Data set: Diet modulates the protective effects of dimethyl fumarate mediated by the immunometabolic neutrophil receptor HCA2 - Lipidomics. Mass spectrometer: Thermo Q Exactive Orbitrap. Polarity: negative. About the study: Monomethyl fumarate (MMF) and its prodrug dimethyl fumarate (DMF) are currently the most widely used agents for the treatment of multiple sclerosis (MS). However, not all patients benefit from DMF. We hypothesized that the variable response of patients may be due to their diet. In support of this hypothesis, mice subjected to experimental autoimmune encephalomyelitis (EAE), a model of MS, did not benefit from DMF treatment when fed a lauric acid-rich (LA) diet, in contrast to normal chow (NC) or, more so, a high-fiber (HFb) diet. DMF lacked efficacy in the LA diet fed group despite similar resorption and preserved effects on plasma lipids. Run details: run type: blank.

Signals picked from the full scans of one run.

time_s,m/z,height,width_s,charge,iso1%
1930,669.368,1.9e4,35,-,-
1930,846.585,1.8e4,15,-,-
1931,692.792,3.1e4,32,-,-
1931,861.827,3.0e4,7,-,-
1931,954.807,2.7e4,105,-,-
1931,1215.803,2.7e4,47,-,-
1931,633.788,2.6e4,48,-,-
1931,1285.763,2.2e4,10,-,-
1931,465.787,2.1e4,7,-,-
1931,828.767,1.8e4,31,-,-
1932,1278.084,3.2e4,158,-,-
1932,1305.110,2.6e4,68,1,81
1932,1405.740,2.3e4,12,-,-
1932,1239.021,2.0e4,18,-,-
1932,1476.723,1.9e4,18,-,-
1932,435.894,1.9e4,21,-,-
1932,1138.931,1.9e4,15,-,-
1932,883.648,1.8e4,16,-,-
1934,1002.809,2.7e4,155,-,-
1934,1124.766,2.6e4,31,-,-
1934,785.574,2.1e4,14,-,-
1934,1128.895,2.1e4,20,-,-
1934,964.825,1.9e4,9,-,-
1934,963.328,1.8e4,12,-,-
1935,744.493,2.3e4,25,-,-
1935,845.588,2.3e4,25,-,-
1935,753.853,2.2e4,11,-,-
1935,1138.782,2.2e4,49,-,-
1935,856.799,2.1e4,31,-,-
1935,671.882,1.8e4,23,-,-
1936,735.460,2.6e4,124,-,-
1936,1226.751,2.4e4,14,-,-
1936,783.836,2.2e4,12,-,-
1936,1223.025,2.1e4,47,-,-
1936,1540.720,1.8e4,11,-,-
1938,740.895,2.2e4,11,-,-
1938,1194.994,1.9e4,16,-,-
1938,692.446,1.9e4,19,-,-
1938,636.828,1.9e4,12,-,-
1938,976.766,1.8e4,11,-,-
1939,1098.802,1.8e4,13,-,-
1940,908.779,2.4e4,56,-,-
1940,1250.708,2.1e4,49,-,-
1942,828.850,1.9e4,15,-,-
1943,1030.818,2.8e4,61,-,-
1943,297.153,2.0e4,15,-,-
1943,855.835,1.9e4,15,-,-
1944,1283.787,2.4e4,9,-,-
1944,760.780,2.3e4,50,-,-
1944,702.756,2.0e4,14,-,-
1944,672.861,2.0e4,13,-,-
1944,1365.976,1.9e4,31,-,-
1944,704.815,1.8e4,11,-,-
1946,651.366,2.3e4,32,-,-
1946,845.587,2.0e4,24,-,-
1946,582.788,1.9e4,32,-,-
1946,448.873,1.9e4,17,-,-
1946,720.825,1.9e4,10,-,-
1947,639.858,1.8e4,28,-,-
1948,1260.737,2.8e4,11,-,-
1948,804.817,2.4e4,82,-,-
1948,919.080,1.9e4,25,-,-
1948,633.824,1.9e4,14,-,-
1950,872.805,1.9e4,21,-,-
1950,924.786,1.8e4,29,-,-
1951,818.553,2.1e4,51,-,-
1951,1038.814,2.1e4,56,-,-
1951,774.543,2.1e4,62,-,-
1951,860.567,2.0e4,21,-,-
1951,701.776,2.0e4,17,-,-
1951,1098.866,1.9e4,29,-,-
1951,437.114,1.9e4,31,-,-
1952,823.735,3.3e4,105,-,-
1952,1022.797,3.2e4,28,-,-
1952,1299.776,2.3e4,19,-,-
1952,966.739,2.2e4,12,-,-
1952,1361.175,2.0e4,12,-,-
1952,778.493,1.9e4,34,-,-
1952,483.120,1.8e4,16,-,-
1952,599.881,1.8e4,20,-,-
1954,740.848,2.5e4,28,-,-
1954,1192.752,2.1e4,11,-,-
1954,604.919,2.1e4,104,-,-
1954,986.878,2.0e4,71,-,-
1954,719.483,2.0e4,23,-,-
1954,900.648,2.0e4,7,-,-
1954,579.873,1.9e4,20,-,-
1955,929.820,2.6e4,13,-,-
1955,439.889,2.2e4,38,-,-
1955,987.068,2.1e4,25,-,-
1956,812.603,2.8e4,135,-,-
1956,1108.894,2.7e4,198,-,-
1956,1163.804,2.4e4,51,-,-
1956,1012.838,2.2e4,17,-,-
1956,692.447,2.0e4,26,-,-
1956,480.954,2.0e4,16,-,-
1956,832.851,2.0e4,19,-,-
1956,964.824,1.9e4,16,-,-
1956,571.870,1.8e4,12,-,-
1956,1044.752,1.8e4,20,-,-
1958,662.418,4.0e4,42,-,-
1958,695.402,2.5e4,17,-,-
1958,744.492,2.1e4,6,-,-
1958,938.708,2.0e4,15,-,-
1958,673.413,2.0e4,44,-,-
1958,883.648,1.8e4,54,-,-
1958,873.619,1.8e4,9,-,-
1958,964.743,1.8e4,10,-,-
1959,1147.815,3.5e4,382,-,-
1959,1394.719,2.2e4,12,-,-
1960,634.889,2.7e4,16,-,-
1960,1340.747,2.2e4,28,-,-
1960,834.908,1.7e4,14,-,-
1962,962.830,3.6e4,43,-,-
1962,682.858,2.5e4,33,-,-
1962,785.575,1.8e4,48,-,-
1963,855.617,2.5e4,145,-,-
1963,1211.994,2.3e4,57,-,-
1963,1223.026,2.2e4,23,-,-
1963,809.719,2.0e4,9,-,-
1963,639.340,2.0e4,35,-,-
1963,465.787,1.9e4,29,-,-
1963,886.819,1.8e4,24,-,-
1964,1133.807,3.7e4,10,-,-
1964,650.776,2.2e4,121,-,-
1964,818.833,2.1e4,47,-,-
1964,715.849,2.1e4,7,-,-
1966,566.901,2.8e4,14,-,-
1966,861.827,2.3e4,9,-,-
1966,976.766,2.3e4,20,-,-
1967,810.862,2.6e4,159,-,-
1967,976.847,2.3e4,40,-,-
1967,1337.756,2.3e4,14,-,-
1967,1540.722,1.8e4,20,-,-
1967,891.723,1.8e4,11,-,-
1968,704.816,1.9e4,15,-,-
1970,1269.772,3.4e4,6,1,59
1970,992.774,2.6e4,67,-,-
1970,1042.808,2.5e4,19,-,-
1970,768.900,2.4e4,96,-,-
1970,1044.835,2.3e4,40,-,-
1970,760.862,2.3e4,15,-,-
1970,1365.975,2.2e4,41,-,-
1970,599.882,2.1e4,7,-,-
1970,603.896,1.8e4,24,-,-
1970,860.567,1.8e4,17,-,-
1971,964.825,2.7e4,11,-,-
1971,772.804,2.3e4,10,-,-
1971,1408.734,2.1e4,24,-,-
1971,889.602,1.9e4,12,-,-
1972,1210.991,3.1e4,25,-,-
1972,970.827,2.8e4,70,-,-
1972,1554.737,2.8e4,64,-,-
1972,929.819,2.8e4,17,-,-
1972,840.791,2.7e4,54,-,-
1972,662.382,2.1e4,13,-,-
1972,752.460,1.9e4,23,-,-
1974,1014.824,3.0e4,36,-,-
1974,772.884,2.7e4,94,-,-
1974,1134.795,2.6e4,76,-,-
1974,1364.790,2.5e4,43,-,-
1974,691.452,2.5e4,197,-,-
1974,1124.767,2.5e4,95,-,-
1974,1476.717,2.4e4,20,-,-
1974,1032.810,2.3e4,32,-,-
1974,900.648,2.2e4,16,-,-
1974,1128.751,2.1e4,20,-,-
1975,663.847,2.3e4,17,-,-
1975,1239.020,2.1e4,15,-,-
1975,1202.782,2.0e4,39,-,-
1975,919.081,1.9e4,9,-,-
1977,728.509,6.5e4,471,-,-
1977,910.677,2.6e4,165,-,-
1977,380.921,2.6e4,151,-,-
1977,840.636,2.3e4,15,-,-
1977,656.716,2.2e4,49,-,-
1977,651.366,2.1e4,15,-,-
1978,469.913,2.4e4,245,-,-
1978,1432.780,2.3e4,21,-,-
1978,891.723,2.2e4,28,-,-
1978,744.492,2.0e4,21,-,-
1978,720.825,2.0e4,21,-,-
1978,836.887,2.0e4,20,-,-
1979,896.836,2.4e4,8,-,-
1979,845.588,2.1e4,112,-,-
1979,699.480,1.9e4,27,-,-
1980,840.872,3.1e4,166,-,-
1980,902.838,2.8e4,52,-,-
1980,746.512,2.5e4,9,-,-
1980,579.873,1.9e4,19,-,-
1980,672.860,1.8e4,25,-,-
1982,804.818,2.1e4,40,-,-
1982,1070.796,2.0e4,25,-,-
1982,604.918,1.8e4,23,-,-
1983,1334.148,1.9e4,15,-,-
1984,452.151,2.3e4,80,-,-
1984,430.067,1.9e4,45,-,-
1984,553.804,1.8e4,9,-,-
1986,1408.736,3.3e4,17,-,-
1986,718.445,2.3e4,82,-,-
1986,672.906,2.1e4,17,-,-
1986,704.816,2.0e4,33,-,-
1986,707.824,2.0e4,23,-,-
1987,380.885,2.8e4,114,-,-
1987,855.835,1.9e4,13,-,-
1987,772.803,1.8e4,7,-,-
1988,964.823,2.6e4,20,-,-
1988,916.853,2.1e4,28,-,-
1988,919.081,2.1e4,162,-,-
1988,1100.799,1.9e4,17,-,-
1988,954.807,1.8e4,12,-,-
1988,614.870,1.7e4,16,-,-
1990,1340.746,2.7e4,51,-,-
1990,1394.719,2.4e4,33,-,-
1990,566.901,2.1e4,14,-,-
1990,1173.801,2.1e4,12,-,-
1990,742.875,1.9e4,31,-,-
1991,1134.795,2.6e4,11,-,-
1991,1163.803,2.6e4,5,-,-
1991,1055.782,2.5e4,14,-,-
1991,1127.901,2.1e4,39,-,-
1991,753.854,2.1e4,30,-,-
1991,702.756,2.0e4,14,-,-
1991,821.499,1.9e4,41,-,-
1991,872.804,1.9e4,8,-,-
1992,1105.814,3.6e4,40,-,-
1994,719.860,3.4e4,47,-,-
1994,502.780,2.7e4,147,-,-
1994,497.169,2.4e4,36,-,-
1994,603.895,2.1e4,28,-,-
1995,774.796,5.1e4,19,-,-
1995,589.879,4.6e4,322,-,-
1995,861.828,3.4e4,21,-,-
1995,793.838,3.2e4,8,-,-
1995,750.462,3.2e4,41,-,-
1995,1114.734,3.0e4,227,-,-
1995,633.788,2.9e4,52,-,-
1995,473.091,2.6e4,99,-,-
1995,910.677,2.4e4,23,-,-
1995,812.567,2.4e4,37,-,-
1995,669.368,2.3e4,27,-,-
1995,760.779,2.3e4,71,-,-
1995,673.413,2.2e4,10,-,-
1995,528.816,2.2e4,32,-,-
1995,746.475,2.2e4,16,-,-
1995,701.776,2.1e4,19,-,-
1995,599.881,2.1e4,15,-,-
1995,448.873,2.1e4,39,-,-
1995,741.732,1.9e4,12,-,-
1995,565.800,1.9e4,8,-,-
1995,896.755,1.8e4,23,-,-
1997,770.092,2.1e4,12,-,-
1997,1223.024,1.7e4,16,-,-
1998,729.476,2.8e4,225,-,-
1998,1082.811,2.2e4,28,-,-
1998,1005.823,2.1e4,17,-,-
1998,840.635,2.0e4,23,-,-
1998,579.873,1.9e4,27,-,-
1998,772.804,1.8e4,10,-,-
1999,1056.781,3.3e4,180,-,-
1999,393.172,2.0e4,57,-,-
2001,992.773,2.3e4,67,-,-
2001,1305.112,2.0e4,61,1,113
2001,1163.805,2.0e4,6,-,-
2001,731.835,2.0e4,33,-,-
2001,692.874,1.8e4,13,-,-
2002,1269.771,3.2e4,28,-,-
2002,878.850,2.7e4,91,-,-
2002,1283.788,2.6e4,57,-,-
2002,860.566,2.1e4,13,-,-
2002,1210.992,2.1e4,49,-,-
2002,971.831,2.0e4,16,-,-
2002,682.857,1.9e4,16,-,-
2003,1155.930,2.7e4,39,-,-
2003,1008.783,2.3e4,19,-,-
2003,740.894,2.0e4,10,-,-
2003,636.828,1.9e4,33,-,-
2003,889.601,1.9e4,24,-,-
2004,1109.897,2.4e4,25,-,-
2004,1285.765,2.3e4,21,-,-
2004,818.553,2.2e4,28,-,-
2004,872.804,1.9e4,9,-,-
2006,1014.825,2.7e4,60,-,-
2006,719.483,2.4e4,70,-,-
2006,1182.722,2.3e4,9,-,-
2007,1337.756,2.8e4,35,-,-
2007,651.366,1.9e4,8,-,-
2008,1333.145,2.1e4,9,-,-
2008,453.926,1.8e4,12,-,-
2010,628.890,2.4e4,146,-,-
2010,516.796,2.0e4,8,-,-
2010,652.837,1.8e4,35,-,-
2011,326.188,2.3e4,95,-,-
2011,964.742,1.8e4,14,-,-
2011,970.339,1.8e4,11,-,-
2012,1037.825,3.8e4,86,-,-
2012,934.821,3.4e4,97,-,-
2012,1217.778,2.7e4,72,-,-
2012,1127.899,2.6e4,7,-,-
2012,691.452,2.5e4,73,-,-
2012,938.708,2.3e4,7,-,-
2012,448.873,2.3e4,37,-,-
2012,1265.983,2.2e4,12,-,-
2012,599.881,2.0e4,16,-,-
2012,265.148,1.8e4,10,-,-
2014,330.964,2.4e4,142,-,-
2014,1012.840,2.0e4,24,-,-
2014,763.491,1.9e4,19,-,-
2014,671.882,1.8e4,35,-,-
2015,1066.807,3.3e4,95,-,-
2015,634.889,2.9e4,54,-,-
2015,566.901,2.8e4,33,-,-
2015,770.864,2.8e4,15,-,-
2015,1051.777,2.7e4,127,-,-
2015,1394.718,2.5e4,16,-,-
2015,818.833,2.4e4,48,-,-
2015,940.793,2.1e4,53,-,-
2015,639.858,1.8e4,29,-,-
2017,1540.719,2.6e4,22,-,-
2017,1476.722,2.3e4,16,-,-
2017,740.848,2.2e4,39,-,-
2017,924.787,2.2e4,88,-,-
2017,1183.960,2.0e4,32,-,-
2017,723.434,2.0e4,12,-,-
2018,702.877,2.6e4,55,-,-
2018,1112.820,2.4e4,12,-,-
2018,736.830,2.3e4,154,-,-
2018,582.788,1.8e4,20,-,-
2020,672.861,2.0e4,28,-,-
2020,1202.784,1.9e4,17,-,-
2020,669.368,1.9e4,15,-,-
2021,1003.832,3.3e4,71,-,-
2021,682.857,2.3e4,46,-,-
2021,656.716,2.1e4,28,-,-
2021,1283.787,2.1e4,11,-,-
2021,707.824,2.1e4,14,-,-
2021,672.907,2.0e4,21,-,-
2021,479.803,1.8e4,18,-,-
2021,693.810,1.8e4,9,-,-
2022,1032.812,2.2e4,7,-,-
2022,902.839,2.1e4,13,-,-
2022,1071.822,2.0e4,21,-,-
2022,435.894,2.0e4,20,-,-
2022,787.848,2.0e4,19,-,-
2023,1127.899,2.3e4,14,-,-
2023,750.845,2.2e4,72,-,-
2023,840.635,2.2e4,9,-,-
2023,780.877,2.0e4,15,-,-
2024,1215.803,2.8e4,136,-,-
2024,721.840,2.0e4,29,-,-
2024,774.543,1.9e4,13,-,-
2024,883.649,1.8e4,8,-,-
2026,1155.930,2.4e4,47,-,-
2026,551.917,2.3e4,67,-,-
2026,1240.025,1.9e4,20,-,-
2026,808.882,1.9e4,15,-,-
2026,923.824,1.8e4,7,-,-
2027,757.507,1.8e4,9,-,-
2028,1090.783,2.4e4,22,-,-
2028,604.873,2.0e4,20,-,-
2028,646.940,1.8e4,43,-,-
2028,1365.977,1.8e4,5,-,-
2030,1134.796,2.4e4,35,-,-
2030,1156.931,1.8e4,13,-,-
2031,976.846,1.9e4,18,-,-
2032,1364.791,3.0e4,50,-,-
2032,1070.796,1.8e4,18,-,-
2034,772.803,2.5e4,34,-,-
2034,954.807,2.0e4,39,-,-
2034,896.755,2.0e4,11,-,-
2035,636.760,1.8e4,32,-,-
2036,507.876,4.8e4,49,-,-
2036,572.853,3.2e4,19,-,-
2036,1299.779,2.8e4,9,-,-
2036,928.679,2.5e4,17,-,-
2036,465.787,2.5e4,47,-,-
2036,744.493,2.3e4,17,-,-
2036,662.382,2.2e4,20,-,-
2036,889.601,2.1e4,17,-,-
2036,772.523,2.1e4,13,-,-
2036,723.434,2.0e4,13,-,-
2036,565.800,1.8e4,26,-,-
2038,861.827,3.4e4,55,-,-
2038,834.849,2.9e4,161,-,-
2038,628.890,2.2e4,36,-,-
2038,599.881,2.0e4,32,-,-
2038,1353.744,1.9e4,23,-,-
2038,963.328,1.8e4,9,-,-
2039,1326.731,2.8e4,79,-,-
2039,1211.993,2.0e4,16,-,-
2039,701.776,2.0e4,16,-,-
2039,519.150,1.9e4,28,-,-
2041,430.067,2.2e4,28,-,-
2042,774.543,2.1e4,65,-,-
2042,812.567,2.1e4,19,-,-
2042,479.803,2.1e4,23,-,-
2042,1008.782,1.8e4,16,-,-
2043,760.861,2.3e4,17,-,-
2043,1109.897,2.2e4,47,-,-
2043,651.366,2.1e4,43,-,-
